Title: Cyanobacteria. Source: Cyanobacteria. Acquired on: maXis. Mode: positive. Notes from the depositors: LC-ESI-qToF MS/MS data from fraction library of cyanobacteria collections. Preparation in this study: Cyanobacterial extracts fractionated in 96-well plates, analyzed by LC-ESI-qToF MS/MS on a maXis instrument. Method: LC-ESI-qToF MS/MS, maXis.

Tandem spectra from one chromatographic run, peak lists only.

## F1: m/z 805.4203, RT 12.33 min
M/Z	100.1115	146.1162	226.9506	226.9805	362.9286	430.9094	498.9057	525.8839	634.8759	694.1504	702.8580	702.8936	751.1852	760.7590	760.8523	770.8430	774.5410	789.7714
Int.	0.11	0.52	1.00	0.14	0.34	0.36	0.16	0.13	0.13	0.13	0.12	0.14	0.12	0.12	0.14	0.13	0.14	0.11

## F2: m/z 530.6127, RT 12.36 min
M/Z	158.9673	226.9523	227.9530	256.9546	270.3222	301.0083	310.3520	329.0143	333.9507	362.9268	430.9175	430.9645	432.9122	437.1411	438.9443	456.5423	523.1457	527.5192
Int.	0.19	1.00	0.09	0.09	0.10	0.10	0.12	0.10	0.08	0.22	0.17	0.13	0.09	0.09	0.09	0.13	0.10	0.09

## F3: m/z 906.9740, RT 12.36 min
M/Z	158.9646	226.9513	322.2379	336.9352	350.2676	362.9268	430.9091	555.2297	566.8923	567.9085	631.2632	634.8760	702.8705	703.8848	770.8518	771.8557	903.8399	904.5587
Int.	0.21	1.00	0.08	0.08	0.08	0.36	0.19	0.08	0.10	0.10	0.09	0.23	0.37	0.12	0.20	0.14	0.07	0.09

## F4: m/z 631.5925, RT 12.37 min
M/Z	122.0973	123.1004	158.9648	221.1231	226.9514	294.9449	303.2276	349.3261	353.2506	354.8892	362.9282	396.2683	430.9126	431.9316	432.9247	498.9053	628.5428	628.8759
Int.	0.09	0.09	0.41	0.08	1.00	0.08	0.08	0.08	0.09	0.09	0.71	0.10	0.71	0.09	0.09	0.28	0.08	0.08

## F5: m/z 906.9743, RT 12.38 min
M/Z	158.9630	226.9511	294.9391	362.9276	363.9268	420.8913	430.9121	498.8960	555.3980	566.8932	634.8694	635.8671	702.8605	770.8464	771.8541	838.8221	903.5679	904.7568
Int.	0.32	1.00	0.21	0.57	0.12	0.09	0.32	0.19	0.11	0.33	0.26	0.10	0.33	0.41	0.12	0.11	0.17	0.09

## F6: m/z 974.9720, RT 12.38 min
M/Z	226.9518	294.0035	294.9429	362.9259	430.9148	431.9198	466.5329	467.5366	498.8999	634.8689	702.8569	703.8528	706.6356	770.8593	771.8520	838.8410	891.7686	913.6483
Int.	1.00	0.09	0.14	0.32	0.17	0.09	0.32	0.13	0.10	0.09	0.21	0.10	0.07	0.07	0.08	0.12	0.08	0.08

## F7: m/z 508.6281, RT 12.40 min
M/Z	109.8558	184.9823	203.0814	226.9512	252.1760	256.2588	256.2930	266.2865	284.2941	288.9922	316.7492	326.3395	439.1489	442.3134	469.8023	505.2595	506.3290	506.5239
Int.	0.36	0.39	0.37	0.59	0.42	1.00	0.64	0.38	0.97	0.41	0.43	0.50	0.49	0.41	0.38	0.38	0.41	0.42

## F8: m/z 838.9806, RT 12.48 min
M/Z	158.9639	159.9641	226.9512	294.9404	296.9387	362.9264	375.2494	430.9123	432.9203	498.9007	566.8829	581.0315	634.8773	635.8741	702.8613	703.8516	710.1241	770.8563
Int.	0.30	0.06	1.00	0.11	0.06	0.32	0.06	0.16	0.06	0.15	0.20	0.06	0.21	0.06	0.33	0.08	0.06	0.07

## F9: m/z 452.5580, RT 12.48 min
M/Z	174.1413	180.9788	200.1981	226.9471	227.9537	228.2282	242.2885	256.2578	265.8855	282.3250	298.3118	357.2359	371.2017	376.8777	384.1940	416.2509	450.2420
Int.	0.71	0.71	0.64	0.78	0.65	0.98	0.95	0.85	0.80	0.69	0.82	0.71	0.98	0.84	0.73	1.00	0.93

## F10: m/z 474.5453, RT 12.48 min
M/Z	104.0933	175.1142	200.9490	203.8435	204.0736	226.9514	270.9807	320.8645	355.2193	362.1984	372.3258	397.2706	402.1879	427.8307	471.3400	472.2454	472.3643	472.4854
Int.	0.84	1.00	0.81	0.61	0.77	0.70	0.68	0.63	0.79	0.61	0.79	0.91	0.67	0.77	0.70	0.65	0.65	0.70

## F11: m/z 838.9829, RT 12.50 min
M/Z	158.9648	226.9521	227.9541	279.1833	294.8565	294.9383	313.2109	362.9283	430.9159	432.9184	465.3055	498.8954	566.8869	567.9122	568.8953	634.8740	702.8633	770.8492
Int.	0.17	1.00	0.07	0.07	0.06	0.08	0.05	0.31	0.38	0.05	0.06	0.10	0.37	0.08	0.07	0.16	0.28	0.17

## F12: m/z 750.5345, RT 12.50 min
M/Z	158.9629	226.9515	362.9258	430.9189	613.3905	643.1475	646.4214	685.4332	693.3416	694.3543	709.3787	710.3831	711.3804	712.3820	713.3880	746.8426	747.8534	748.8400
Int.	0.05	0.16	0.10	0.07	0.04	0.05	0.05	0.14	0.05	0.06	1.00	0.36	0.55	0.14	0.08	0.07	0.08	0.05

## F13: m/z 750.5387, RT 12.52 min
M/Z	158.9920	226.9917	430.9928	475.0263	693.4719	696.4765	709.5070	710.5101	711.5052	712.5084	713.5097	747.9774	750.5321
Int.	0.05	0.06	0.07	0.05	0.07	0.05	1.00	0.63	0.58	0.27	0.05	0.07	0.05
